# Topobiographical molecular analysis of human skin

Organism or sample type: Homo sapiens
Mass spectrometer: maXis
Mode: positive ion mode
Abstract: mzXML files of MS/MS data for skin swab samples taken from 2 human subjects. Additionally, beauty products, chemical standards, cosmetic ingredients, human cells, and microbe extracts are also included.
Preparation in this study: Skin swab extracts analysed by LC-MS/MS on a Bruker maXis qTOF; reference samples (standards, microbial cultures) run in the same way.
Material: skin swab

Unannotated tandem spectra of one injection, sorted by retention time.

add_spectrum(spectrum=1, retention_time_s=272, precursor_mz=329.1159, data={105.0329: 22, 121.0268: 7, 123.0462: 4, 125.0946: 4, 129.0670: 3, 137.0946: 3, 149.0578: 34, 151.1167: 3, 153.0880: 3, 155.0499: 4, 155.1440: 3, 165.0516: 7, 171.1163: 4, 177.0890: 100, 178.0930: 10, 179.1457: 4, 187.0926: 4, 195.1008: 4, 201.1171: 3, 205.0979: 5, 207.0415: 3, 232.0775: 4, 236.0835: 4, 261.0320: 3, 271.1041: 3, 271.1598: 3, 273.0948: 4, 285.2777: 5, 286.2805: 3, 286.9941: 3, 287.2804: 4, 293.1757: 4, 293.2010: 3, 295.2217: 3, 296.1770: 3, 327.0697: 3})

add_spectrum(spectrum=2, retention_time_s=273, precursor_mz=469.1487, data={106.0644: 2, 117.0886: 5, 125.0235: 2, 125.0590: 2, 160.9890: 2, 167.1064: 2, 177.0867: 2, 178.9967: 2, 205.1194: 2, 209.1165: 4, 211.0687: 2, 215.0211: 2, 217.0798: 2, 219.1660: 2, 234.1203: 2, 234.1785: 2, 239.0866: 2, 245.1219: 2, 254.0765: 2, 255.1591: 2, 265.1208: 2, 275.1607: 2, 284.2724: 2, 297.0609: 4, 317.2107: 2, 325.1389: 2, 351.2271: 2, 361.0645: 2, 372.7055: 3, 374.1578: 2, 398.0832: 2, 401.2099: 2, 417.2578: 4, 466.2406: 3, 467.2163: 2, 469.1454: 100})

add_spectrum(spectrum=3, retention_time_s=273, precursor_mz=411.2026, data={106.0358: 2, 119.0847: 2, 121.0274: 16, 121.0650: 4, 135.0771: 2, 160.9895: 4, 177.0867: 3, 187.0573: 2, 193.0846: 35, 194.0893: 5, 195.1010: 2, 196.0991: 3, 205.1285: 2, 211.1294: 3, 217.0821: 100, 218.0850: 26, 219.0881: 4, 223.0785: 6, 224.0821: 4, 225.0503: 2, 227.0820: 3, 232.0833: 4, 246.0659: 2, 269.0310: 2, 273.1707: 3, 287.0485: 4, 305.0565: 2, 313.1263: 2, 314.0847: 2, 331.2249: 2, 353.0888: 2, 373.1143: 2, 379.2466: 3, 381.7410: 2, 393.1894: 4, 409.2199: 4})

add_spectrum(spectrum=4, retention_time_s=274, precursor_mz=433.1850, data={99.0706: 4, 101.0614: 5, 111.0417: 4, 142.0717: 4, 163.0755: 5, 164.0774: 4, 167.0782: 4, 193.0900: 6, 209.1149: 6, 218.1312: 4, 227.1266: 10, 228.1298: 4, 229.1426: 9, 230.1492: 5, 241.1075: 4, 245.0783: 4, 245.1355: 13, 248.0847: 5, 248.1067: 5, 251.1819: 5, 305.0698: 4, 309.1572: 7, 311.1449: 8, 319.1825: 7, 334.6530: 4, 341.0958: 4, 349.1919: 4, 359.1065: 7, 365.1193: 5, 393.2327: 4, 394.1935: 4, 399.2375: 15, 400.2364: 9, 413.1621: 4, 431.2323: 6, 433.1833: 100})

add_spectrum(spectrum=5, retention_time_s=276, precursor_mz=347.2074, data={95.0865: 3, 101.0573: 5, 105.0322: 9, 105.0677: 3, 109.1019: 3, 111.0440: 5, 113.0579: 2, 115.0750: 3, 117.0907: 2, 119.0739: 4, 121.0585: 2, 129.0536: 5, 129.0898: 100, 130.0938: 19, 145.0685: 3, 170.1296: 3, 175.0345: 3, 178.0910: 3, 201.1108: 29, 202.1142: 11, 211.0977: 3, 223.0803: 3, 226.0776: 3, 235.0431: 3, 257.1152: 3, 272.0642: 2, 273.1695: 23, 274.1407: 3, 274.1701: 3, 275.1786: 2, 295.2131: 2, 296.2319: 2, 329.1926: 13, 333.0403: 3, 337.1455: 3, 345.1710: 3})

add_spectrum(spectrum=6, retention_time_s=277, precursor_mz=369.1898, data={152.0577: 1, 251.0458: 16, 252.0490: 2, 265.1188: 1, 272.1115: 1, 274.0826: 1, 333.2017: 1, 367.1372: 1, 369.1876: 100})

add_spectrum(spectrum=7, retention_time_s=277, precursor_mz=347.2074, data={101.0614: 5, 102.0572: 3, 111.0421: 13, 117.0004: 3, 123.0816: 4, 129.0538: 6, 129.0900: 100, 130.0930: 11, 147.0990: 3, 154.0786: 4, 165.0826: 3, 166.0904: 2, 178.9942: 3, 183.0994: 4, 193.1205: 5, 201.1116: 34, 202.1130: 5, 235.0493: 3, 248.0849: 3, 258.2451: 3, 259.0764: 4, 262.1093: 4, 262.2220: 3, 263.2016: 3, 266.1223: 3, 269.0068: 4, 273.1667: 15, 274.1687: 3, 292.0653: 3, 294.0972: 3, 307.1612: 3, 311.0551: 3, 313.2047: 3, 329.1968: 12, 330.2037: 6, 333.0368: 3})

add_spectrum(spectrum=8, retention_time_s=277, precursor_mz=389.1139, data={103.0780: 4, 105.0331: 4, 123.0441: 5, 127.0749: 5, 142.0813: 4, 149.0224: 4, 151.1095: 4, 171.0931: 4, 173.0961: 5, 175.0188: 5, 177.0919: 4, 185.0087: 4, 195.1260: 4, 196.1076: 5, 199.0895: 4, 201.1184: 5, 234.0810: 4, 235.0919: 5, 249.1368: 5, 251.0452: 7, 263.1081: 4, 267.1416: 4, 273.0282: 12, 273.0950: 5, 274.0328: 5, 277.2140: 8, 290.1248: 5, 291.1079: 4, 301.1248: 4, 305.1331: 5, 335.2573: 5, 351.2311: 5, 373.1845: 43, 374.1900: 12, 387.2126: 4, 389.1108: 100})

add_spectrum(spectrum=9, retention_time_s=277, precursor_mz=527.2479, data={107.0857: 62, 114.0961: 54, 123.0816: 85, 143.1069: 100, 149.0635: 49, 149.1015: 54, 149.1315: 69, 172.9889: 59, 177.0551: 54, 227.1192: 54, 243.1526: 54, 247.0839: 49, 265.1113: 49, 273.1082: 51, 275.1556: 51, 295.2064: 49, 311.1567: 51, 313.0815: 51, 331.1094: 51, 350.1811: 51, 401.2234: 92, 435.2355: 51, 437.2952: 51, 439.1627: 92, 440.1685: 59, 453.3253: 74, 455.3255: 64, 457.1728: 51, 468.2963: 64, 473.2787: 59, 477.3094: 74, 478.3005: 54, 491.2939: 54, 495.3463: 59, 510.2356: 62, 525.2942: 67})

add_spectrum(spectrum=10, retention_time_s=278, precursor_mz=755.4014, data={229.0903: 13, 257.0681: 1, 265.1195: 100, 266.1209: 6, 267.1151: 2, 273.1686: 3, 275.0784: 2, 457.1735: 3, 510.2595: 64, 510.7601: 30, 511.2608: 10, 511.7613: 4, 512.2592: 2, 512.7593: 1})

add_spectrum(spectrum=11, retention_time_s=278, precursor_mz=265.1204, data={97.0390: 1, 101.0605: 2, 107.0435: 1, 111.0440: 2, 120.0218: 1, 123.0110: 2, 125.0525: 1, 128.0787: 1, 129.0204: 3, 138.0461: 1, 139.0055: 1, 141.0208: 6, 147.0307: 2, 147.0677: 1, 159.0347: 2, 165.0404: 2, 167.0024: 2, 169.0190: 2, 174.0732: 1, 179.1752: 1, 185.0105: 5, 191.0375: 1, 193.0543: 1, 195.0715: 1, 201.0863: 1, 201.1129: 2, 202.0686: 1, 203.0208: 6, 205.1209: 1, 221.0338: 3, 229.0898: 15, 229.1257: 1, 231.0870: 1, 238.0905: 1, 257.0682: 7, 265.1189: 100})

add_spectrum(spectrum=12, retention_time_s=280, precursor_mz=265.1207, data={96.9939: 7, 98.9559: 5, 98.9717: 5, 107.0845: 10, 109.0998: 6, 121.0256: 6, 123.0113: 6, 129.0225: 6, 133.0603: 5, 146.0687: 6, 160.9877: 7, 161.0962: 7, 166.9994: 9, 178.9941: 5, 185.0121: 10, 186.0173: 6, 189.1268: 5, 194.0913: 5, 202.1305: 5, 203.0238: 7, 213.0809: 10, 221.1484: 6, 224.0858: 6, 227.0534: 4, 229.0870: 14, 231.0912: 7, 231.1144: 8, 231.1698: 7, 236.0866: 5, 238.0959: 6, 245.1001: 6, 247.1381: 9, 252.0892: 6, 255.1234: 6, 257.0691: 15, 265.1187: 100})

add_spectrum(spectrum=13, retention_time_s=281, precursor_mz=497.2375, data={107.9607: 3, 111.0438: 3, 117.0777: 3, 119.0457: 3, 127.1106: 3, 137.0504: 3, 155.1030: 3, 161.0937: 4, 167.1064: 3, 183.1030: 3, 207.1382: 3, 211.0947: 3, 223.9363: 3, 229.0767: 3, 241.0736: 3, 257.0577: 3, 265.1079: 5, 267.1187: 3, 273.1686: 5, 275.0801: 3, 278.1796: 3, 306.1617: 3, 331.1453: 3, 337.6749: 3, 343.1625: 3, 401.2023: 3, 403.2208: 4, 404.2434: 3, 426.2647: 3, 429.1594: 5, 430.1319: 4, 430.1649: 3, 476.2832: 3, 495.1840: 3, 495.2902: 5, 497.2334: 100})

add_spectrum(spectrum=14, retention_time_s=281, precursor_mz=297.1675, data={91.0532: 5, 100.9894: 5, 113.0959: 5, 117.0648: 5, 121.1044: 5, 123.0787: 9, 123.1175: 8, 135.0763: 6, 139.1508: 6, 161.0940: 5, 174.0710: 9, 177.0926: 6, 179.1010: 7, 180.0730: 7, 184.0809: 6, 185.1398: 5, 195.1620: 6, 201.0945: 32, 207.1314: 6, 210.0986: 20, 212.1127: 5, 223.1299: 6, 243.0656: 5, 245.2153: 8, 253.0718: 5, 254.1874: 5, 257.2470: 7, 271.0830: 5, 275.2510: 6, 277.0814: 6, 277.2134: 26, 278.2222: 5, 279.2168: 6, 289.1132: 6, 295.1565: 6, 297.1656: 100})

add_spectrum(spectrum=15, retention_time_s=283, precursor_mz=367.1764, data={105.0330: 13, 106.0425: 2, 107.0392: 2, 111.1067: 2, 125.0946: 2, 135.0768: 2, 136.9955: 2, 149.0585: 57, 150.0612: 5, 154.0224: 3, 161.0911: 2, 163.0730: 3, 167.0004: 2, 177.0934: 5, 178.9953: 2, 193.0734: 2, 201.1110: 3, 203.0205: 2, 209.0575: 2, 225.0742: 2, 229.0901: 2, 236.1024: 3, 251.0453: 16, 252.0484: 4, 259.1658: 3, 272.1270: 3, 276.1126: 2, 277.2126: 2, 278.0962: 4, 289.1035: 2, 291.1755: 2, 294.1801: 2, 349.1027: 2, 349.1628: 3, 365.1342: 100, 365.1854: 4})

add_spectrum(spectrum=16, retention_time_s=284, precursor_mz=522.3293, data={99.0409: 8, 101.0588: 15, 105.0350: 23, 111.0422: 19, 129.0538: 16, 152.1154: 8, 200.2345: 17, 201.1078: 18, 202.1129: 12, 215.0269: 8, 215.1264: 20, 216.1303: 8, 223.0654: 8, 258.0756: 8, 267.1057: 8, 285.1514: 8, 287.1843: 17, 297.1186: 9, 305.1930: 10, 343.0188: 8, 362.6664: 8, 363.1490: 10, 364.1654: 8, 401.2153: 26, 403.2247: 9, 411.1883: 9, 415.2318: 100, 416.2332: 14, 433.2446: 19, 434.2511: 14, 487.2861: 42, 488.2911: 15, 503.3393: 8, 505.2958: 16, 509.9882: 10, 519.3265: 21})

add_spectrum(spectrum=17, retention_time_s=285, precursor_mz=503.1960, data={105.0323: 12, 106.0346: 1, 111.0439: 2, 129.0516: 2, 167.0007: 1, 177.0889: 7, 178.0955: 1, 185.0117: 2, 197.0085: 1, 201.1104: 10, 202.1155: 2, 239.0592: 4, 251.0592: 1, 257.0673: 4, 269.0670: 1, 275.0794: 4, 278.0945: 1, 281.0659: 1, 342.1218: 100, 343.1233: 7, 344.1216: 2, 361.0947: 12, 362.0998: 4, 379.1054: 28, 380.1085: 5, 381.1093: 1})

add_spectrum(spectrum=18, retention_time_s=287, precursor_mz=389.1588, data={105.0327: 2, 107.0002: 1, 149.0222: 1, 153.0954: 1, 177.0909: 5, 178.0940: 2, 201.1104: 1, 225.1480: 1, 251.0445: 1, 269.1339: 1, 273.0276: 8, 274.0321: 1, 291.0346: 1, 371.2054: 1, 387.1744: 12, 389.1562: 100})

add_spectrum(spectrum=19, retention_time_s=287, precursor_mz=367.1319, data={101.0625: 2, 105.0320: 17, 106.0380: 5, 117.0900: 2, 127.0739: 2, 147.0780: 3, 147.1158: 2, 149.0591: 3, 152.0601: 3, 153.0684: 4, 155.0684: 3, 156.0666: 2, 168.0510: 2, 173.0797: 6, 175.0097: 3, 177.0897: 100, 178.0919: 12, 202.9908: 2, 215.0245: 2, 216.0748: 2, 230.1342: 2, 233.0369: 3, 243.0968: 3, 245.1378: 11, 246.1398: 4, 251.0453: 89, 252.0481: 9, 269.0622: 2, 275.0928: 2, 320.0391: 2, 347.2276: 3, 349.1614: 22, 350.1652: 3, 351.1701: 3, 365.1339: 89, 365.2224: 3})

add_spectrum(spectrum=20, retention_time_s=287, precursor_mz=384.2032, data={99.0449: 5, 105.0318: 39, 106.0358: 7, 107.0825: 7, 109.0666: 4, 123.0433: 10, 123.0837: 4, 127.0792: 4, 147.0748: 4, 149.0558: 9, 153.0898: 17, 163.0737: 9, 167.0011: 4, 172.1165: 4, 173.0833: 8, 176.8620: 4, 177.0894: 100, 178.0910: 13, 189.1235: 4, 190.1316: 4, 201.0889: 4, 201.1086: 4, 219.0866: 4, 241.0891: 4, 245.1356: 36, 246.1377: 6, 288.0989: 7, 291.1964: 6, 295.0798: 4, 323.0837: 5, 347.1873: 12, 348.1809: 6, 349.1652: 43, 350.1653: 7, 361.0797: 4, 382.1902: 7})

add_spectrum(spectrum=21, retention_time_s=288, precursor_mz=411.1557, data={105.0315: 17, 106.0362: 4, 120.0783: 4, 121.1000: 4, 123.1160: 5, 177.0891: 28, 178.0885: 7, 181.0604: 4, 193.1232: 4, 197.0719: 4, 197.9940: 4, 199.0417: 4, 199.1146: 4, 217.0823: 100, 218.0868: 10, 219.0843: 4, 219.1366: 4, 223.0822: 7, 224.1089: 4, 227.1100: 4, 233.1479: 4, 240.1227: 4, 281.0527: 5, 287.0554: 4, 297.1085: 4, 298.0825: 4, 299.1131: 4, 307.0843: 4, 311.1189: 4, 313.1341: 4, 377.2447: 4, 393.2529: 4, 408.7047: 4, 409.1700: 10, 409.2362: 8, 411.1526: 83})

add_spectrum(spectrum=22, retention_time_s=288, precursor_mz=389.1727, data={105.0311: 32, 117.0691: 8, 118.9221: 6, 123.0492: 8, 129.0546: 7, 131.1044: 8, 139.0710: 7, 149.0197: 6, 169.0654: 8, 177.0894: 56, 178.0917: 12, 184.0755: 6, 195.1022: 5, 197.9828: 6, 205.1378: 8, 206.1385: 7, 207.1045: 6, 207.1359: 6, 223.0751: 8, 232.0836: 7, 242.0763: 5, 243.1184: 7, 251.0374: 16, 251.1631: 7, 252.0461: 6, 273.0246: 100, 274.0285: 10, 289.1098: 9, 291.0343: 13, 293.1738: 7, 307.0390: 6, 322.2802: 8, 327.1920: 7, 351.1699: 7, 387.0915: 12, 387.1773: 66})

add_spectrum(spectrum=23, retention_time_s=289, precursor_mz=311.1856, data={95.0496: 4, 97.0624: 8, 99.0449: 4, 105.0316: 24, 105.0493: 5, 107.0475: 10, 109.0313: 7, 109.1006: 4, 117.0003: 6, 160.9895: 7, 177.0897: 11, 180.0116: 4, 182.0439: 8, 183.0707: 4, 189.1195: 8, 191.1068: 8, 191.1417: 5, 197.0087: 5, 205.1221: 8, 209.1162: 42, 210.1239: 5, 223.0788: 20, 225.0593: 5, 225.1518: 5, 233.0842: 5, 236.0866: 5, 237.1104: 100, 238.1132: 21, 255.1195: 55, 256.1214: 9, 269.0695: 4, 291.1891: 6, 293.1742: 15, 294.1781: 5, 309.1336: 7, 311.1813: 11})

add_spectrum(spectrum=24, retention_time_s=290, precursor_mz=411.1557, data={105.0333: 13, 105.0680: 2, 106.0358: 3, 123.0410: 7, 135.0722: 2, 135.1184: 2, 137.0945: 3, 151.0873: 2, 160.9931: 3, 177.0890: 32, 203.0983: 2, 217.0816: 57, 218.0853: 10, 219.0919: 3, 221.1512: 2, 224.1177: 2, 251.0464: 2, 255.1582: 2, 265.1183: 3, 281.0524: 17, 289.1612: 2, 290.2060: 2, 293.0886: 2, 293.2179: 2, 305.0598: 5, 311.1290: 6, 313.0882: 2, 314.1304: 2, 314.6591: 2, 319.1078: 2, 341.2646: 3, 379.2473: 4, 409.1861: 8, 409.2589: 4, 409.3004: 3, 411.1513: 100})

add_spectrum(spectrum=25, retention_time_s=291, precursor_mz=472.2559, data={105.0321: 31, 106.0378: 4, 111.0436: 9, 112.0474: 5, 112.0790: 4, 123.0420: 6, 125.0946: 4, 150.0626: 4, 151.9781: 4, 155.0695: 16, 173.0820: 9, 176.1144: 4, 177.0897: 100, 178.0934: 8, 195.1024: 11, 218.1076: 4, 245.1359: 4, 247.0836: 4, 257.1289: 4, 261.1311: 68, 262.1386: 11, 297.0634: 13, 305.6678: 4, 333.1877: 20, 334.1903: 5, 341.7201: 4, 349.1624: 13, 350.1669: 6, 381.1934: 5, 409.1836: 6, 453.2570: 4, 455.2237: 16, 456.2256: 5, 469.2014: 21, 470.2076: 23, 470.3262: 4})

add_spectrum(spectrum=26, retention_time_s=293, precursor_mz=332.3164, data={98.9855: 5, 105.0325: 46, 107.0495: 5, 109.0915: 5, 117.0075: 8, 119.0803: 5, 133.0832: 5, 136.0745: 5, 139.1460: 5, 145.1235: 5, 149.0585: 100, 150.0650: 8, 151.1053: 5, 153.0855: 5, 155.1068: 5, 179.0047: 6, 193.0828: 6, 193.1507: 5, 197.0105: 6, 209.0631: 6, 234.2206: 5, 236.0987: 6, 247.0899: 5, 254.1556: 5, 267.0309: 5, 270.2797: 6, 279.2318: 13, 287.1186: 6, 294.2754: 18, 299.2093: 6, 300.0593: 5, 310.1262: 5, 322.1837: 5, 330.2324: 8, 330.3064: 5, 332.3133: 67})

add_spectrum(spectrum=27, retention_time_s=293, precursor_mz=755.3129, data={94.0829: 6, 97.0624: 5, 119.0825: 5, 129.0672: 10, 158.1022: 5, 165.0388: 5, 167.0833: 7, 180.0889: 5, 183.1352: 5, 184.0808: 5, 195.1170: 5, 197.0439: 5, 219.1365: 6, 235.1770: 5, 253.1625: 8, 265.1272: 5, 291.1686: 5, 313.1762: 6, 319.1469: 5, 321.2102: 5, 337.0993: 5, 365.1367: 9, 371.1449: 6, 372.9664: 5, 395.1795: 7, 402.1753: 5, 455.9318: 5, 561.9844: 5, 595.3099: 5, 615.2994: 5, 627.0588: 5, 652.3760: 5, 689.2570: 5, 695.2740: 6, 712.4516: 5, 755.3119: 100})

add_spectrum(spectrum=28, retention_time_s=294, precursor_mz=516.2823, data={105.0324: 41, 111.0406: 17, 123.0429: 9, 124.1136: 8, 133.0855: 6, 143.1043: 7, 149.0592: 14, 155.0683: 11, 165.0924: 6, 173.0780: 14, 177.0896: 88, 178.0940: 25, 209.0488: 6, 217.1055: 7, 219.1336: 9, 225.0950: 6, 233.0780: 6, 261.1347: 10, 275.1187: 10, 305.1579: 100, 306.1602: 28, 307.1590: 8, 318.1177: 6, 321.1063: 9, 345.1540: 6, 349.1634: 71, 350.1658: 16, 377.2175: 24, 393.1826: 6, 401.2147: 7, 499.2500: 58, 500.2531: 19, 500.7410: 9, 513.2639: 33, 514.2708: 32, 516.2753: 21})

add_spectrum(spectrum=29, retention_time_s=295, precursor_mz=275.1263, data={105.0350: 3, 106.0828: 3, 107.0824: 2, 123.0396: 3, 124.1247: 3, 128.0627: 3, 137.1295: 3, 153.0914: 3, 160.8968: 3, 161.0028: 3, 162.9790: 3, 177.0885: 2, 194.1218: 3, 197.0077: 2, 199.1510: 3, 201.1079: 3, 202.1022: 2, 211.2104: 3, 212.2314: 3, 217.0754: 3, 219.1012: 3, 220.9887: 2, 227.0860: 3, 231.0639: 3, 233.0477: 3, 233.1418: 3, 235.0795: 3, 238.2542: 3, 239.2475: 3, 244.0866: 11, 256.0768: 3, 256.2605: 17, 257.2696: 5, 258.2672: 3, 265.0862: 5, 275.1237: 100})

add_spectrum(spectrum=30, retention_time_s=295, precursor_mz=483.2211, data={101.0593: 10, 105.0329: 12, 165.1257: 8, 173.0646: 8, 193.0899: 10, 193.1507: 10, 195.1008: 11, 237.1034: 8, 239.1788: 7, 241.1106: 8, 242.1861: 8, 247.0822: 12, 249.1536: 7, 259.0933: 17, 260.0952: 7, 261.1508: 9, 263.1788: 8, 272.1460: 13, 275.1190: 7, 285.1580: 8, 298.0892: 8, 315.1631: 8, 323.1908: 8, 328.2825: 7, 329.1440: 7, 343.1550: 8, 343.6635: 8, 348.1153: 9, 351.1078: 8, 353.2045: 7, 443.2852: 7, 450.7548: 7, 463.1173: 7, 464.3289: 8, 467.2784: 12, 483.2152: 100})

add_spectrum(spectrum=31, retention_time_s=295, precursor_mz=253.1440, data={98.9736: 2, 105.0315: 19, 105.0574: 2, 106.0372: 6, 111.1171: 3, 113.0599: 3, 115.0738: 100, 116.0792: 6, 120.0935: 2, 123.0441: 5, 131.1067: 3, 163.0732: 34, 165.1231: 3, 176.9994: 2, 177.0893: 77, 178.0911: 12, 181.0694: 3, 196.0684: 6, 215.0171: 2, 217.0549: 4, 232.0926: 2, 234.0716: 2, 244.0809: 7, 246.0285: 3, 249.0689: 3, 251.0471: 2})

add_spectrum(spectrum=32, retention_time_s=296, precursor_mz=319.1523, data={105.0366: 4, 107.0824: 3, 115.0771: 4, 121.0694: 4, 125.0946: 3, 134.0989: 3, 135.0791: 6, 143.0782: 4, 148.9760: 3, 150.9871: 3, 171.0989: 6, 177.0856: 3, 189.1139: 5, 190.1151: 3, 197.0077: 4, 197.1157: 5, 199.1551: 3, 226.2120: 3, 235.0825: 3, 245.0502: 3, 250.2501: 4, 259.0912: 8, 263.2474: 5, 269.1407: 5, 270.1535: 3, 279.1702: 4, 281.2644: 7, 297.0685: 11, 298.2700: 6, 299.2785: 10, 311.0739: 3, 316.0043: 4, 316.2853: 11, 317.2018: 5, 317.2872: 29, 319.1506: 100})

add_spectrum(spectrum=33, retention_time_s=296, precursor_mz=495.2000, data={105.0342: 4, 149.0601: 2, 151.0360: 3, 171.0383: 2, 175.1448: 2, 179.1217: 2, 182.0660: 2, 189.0174: 2, 203.0360: 2, 210.0734: 2, 211.0225: 2, 235.2029: 2, 243.1338: 3, 251.2071: 2, 259.0928: 100, 260.0960: 8, 261.1071: 10, 273.1678: 4, 274.0878: 2, 277.1475: 2, 279.2333: 2, 281.1868: 3, 289.1334: 2, 291.1246: 2, 300.1592: 2, 309.1362: 2, 317.1256: 2, 337.1453: 2, 357.1499: 2, 374.1538: 3, 457.2998: 2, 463.2970: 2, 481.2089: 3, 485.2910: 2, 493.2402: 3, 493.2881: 3})

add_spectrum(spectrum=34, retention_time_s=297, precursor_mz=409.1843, data={105.0308: 2, 119.0477: 2, 120.0869: 2, 121.1043: 2, 133.0984: 2, 135.1183: 2, 157.1238: 2, 159.0736: 2, 161.1238: 2, 177.0919: 3, 191.1416: 2, 197.0061: 3, 200.1566: 2, 215.0238: 2, 217.0829: 27, 218.0873: 3, 223.0853: 3, 225.0773: 2, 232.0864: 2, 257.0721: 2, 263.2399: 2, 275.1981: 2, 279.0638: 2, 281.0533: 2, 292.1090: 2, 309.1037: 3, 310.1576: 4, 311.1169: 2, 315.1812: 2, 317.2104: 2, 345.2278: 3, 353.0997: 2, 389.1870: 2, 394.2761: 2, 406.1962: 2, 409.1819: 100})

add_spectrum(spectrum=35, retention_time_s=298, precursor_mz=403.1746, data={101.0585: 3, 105.0328: 11, 105.0655: 1, 106.0361: 1, 111.0442: 6, 129.0532: 14, 130.0569: 3, 147.0639: 3, 155.1067: 1, 163.0741: 9, 164.0775: 1, 165.0837: 1, 167.0009: 1, 183.0995: 7, 184.1018: 2, 201.1115: 73, 202.1151: 8, 203.1111: 1, 225.0423: 1, 229.0946: 2, 255.1562: 4, 256.1610: 2, 273.1683: 2, 281.1394: 1, 286.1992: 2, 307.1160: 1, 311.1459: 2, 312.1528: 2, 329.1594: 9, 330.1609: 4, 383.2068: 3, 387.2006: 3, 388.2100: 1, 401.1667: 2, 401.2157: 20, 403.1715: 100})

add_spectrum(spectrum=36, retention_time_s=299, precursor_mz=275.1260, data={95.0496: 5, 106.0358: 4, 107.0858: 6, 128.0613: 7, 129.0679: 4, 140.0504: 5, 141.0690: 6, 144.0716: 5, 153.0589: 8, 167.0710: 8, 191.0977: 4, 196.0778: 6, 197.0886: 5, 217.0856: 5, 223.1158: 5, 243.0966: 4, 255.0998: 4, 256.1118: 6, 257.1820: 4, 275.1257: 100})

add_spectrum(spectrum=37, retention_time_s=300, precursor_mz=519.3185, data={101.0572: 5, 105.0676: 9, 111.0438: 32, 112.0475: 5, 129.0549: 15, 134.1058: 5, 135.0779: 5, 141.1118: 9, 147.0650: 12, 150.9823: 5, 193.0900: 6, 201.1109: 8, 202.1164: 8, 215.1266: 54, 216.1309: 8, 233.1382: 16, 255.1202: 6, 287.1845: 21, 301.1993: 46, 302.2037: 12, 319.2127: 10, 325.1587: 7, 343.1730: 17, 344.1775: 6, 361.1871: 7, 415.2315: 43, 416.2376: 29, 429.2474: 100, 430.2503: 17, 432.2597: 7, 447.2603: 11, 498.4985: 8, 501.3034: 28, 502.3080: 20, 503.2977: 6, 517.3002: 7})

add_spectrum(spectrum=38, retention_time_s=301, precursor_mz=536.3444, data={101.0581: 9, 111.0424: 31, 129.0542: 8, 137.0938: 8, 201.1114: 100, 202.1139: 10, 215.1280: 15, 233.1358: 12, 247.0889: 6, 255.1558: 8, 265.0805: 6, 273.1710: 6, 287.1839: 13, 288.1033: 6, 299.1785: 6, 301.1989: 19, 302.2074: 7, 321.1177: 5, 337.1396: 8, 365.1928: 6, 383.2033: 5, 401.2127: 17, 402.2183: 7, 415.2282: 20, 429.2484: 49, 430.2527: 17, 431.2491: 5, 447.2576: 21, 448.2553: 7, 455.2640: 20, 456.2654: 7, 465.1864: 14, 501.3032: 20, 502.3060: 7, 517.3160: 6, 519.2321: 8})

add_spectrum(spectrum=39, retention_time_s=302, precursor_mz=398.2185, data={97.0644: 3, 98.0620: 3, 103.0679: 3, 105.0325: 32, 106.0371: 3, 111.0412: 8, 121.0300: 4, 129.0531: 5, 153.0659: 3, 163.0718: 5, 169.0163: 5, 169.0913: 3, 177.0903: 100, 178.0932: 26, 187.0961: 9, 189.1022: 3, 195.0968: 4, 201.1134: 6, 204.1083: 3, 218.1077: 5, 219.1164: 4, 228.9774: 3, 241.1375: 3, 259.1539: 16, 260.1533: 8, 263.1660: 3, 300.1318: 3, 341.1693: 3, 361.2308: 3, 363.1787: 68, 364.1818: 15, 365.1767: 6, 369.1981: 3, 377.1982: 3, 382.2073: 3, 395.2094: 4})

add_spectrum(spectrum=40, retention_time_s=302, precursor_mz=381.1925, data={101.0654: 6, 102.9287: 6, 105.0321: 40, 106.0360: 7, 123.0410: 6, 124.0451: 5, 129.0682: 5, 141.0687: 5, 141.0876: 5, 147.0362: 5, 150.1023: 5, 169.0869: 6, 177.0894: 100, 178.0917: 16, 186.9784: 6, 187.0975: 9, 195.0731: 5, 207.1359: 5, 214.0688: 6, 215.0619: 6, 218.0843: 8, 235.0247: 5, 241.1408: 5, 255.1456: 7, 259.1548: 9, 260.1590: 5, 268.1009: 6, 283.0703: 7, 285.0924: 13, 317.6712: 6, 319.1186: 6, 349.2291: 5, 359.2572: 5, 363.1761: 19, 364.1797: 15, 379.1739: 7})
